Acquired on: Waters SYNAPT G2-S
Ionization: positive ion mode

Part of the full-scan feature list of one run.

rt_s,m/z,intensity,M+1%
937,906.244,1.9e4,89
937,986.253,9.0e2,34
937,1132.304,9.3e2,49
939,983.260,1.0e4,55
941,980.261,2.1e4,94
948,570.587,1.5e3,-
949,182.188,2.1e3,-
949,986.261,9.8e2,-
953,281.046,1.5e3,-
953,429.082,1.2e3,35
953,1054.279,2.4e4,102
953,1059.275,3.2e3,48
953,355.064,1.8e3,38
963,1128.296,1.7e4,109
963,1131.296,1.2e4,59
964,551.620,9.5e2,-
966,1133.293,3.3e3,46
966,1130.296,1.7e4,-
972,284.326,1.6e3,25
976,1059.277,1.2e3,37
978,876.786,9.8e2,-
989,550.619,4.8e3,43
991,214.250,2.3e3,-
1001,688.187,1.0e3,-
1022,1058.280,1.0e3,-
1036,752.222,1.2e3,-
1039,762.206,2.0e3,-
1041,537.157,1.2e3,-
1049,348.321,1.1e3,23
1056,1058.276,1.4e3,-
1056,149.024,1.1e3,-
1056,1131.308,9.3e2,-
1056,984.259,1.7e3,-
1063,752.225,1.1e3,-
1063,613.176,9.6e2,-
1064,836.233,8.9e2,-
1066,910.241,1.7e3,-
1066,751.222,2.6e3,-
1070,1129.297,2.7e3,-
1070,752.221,1.4e3,-
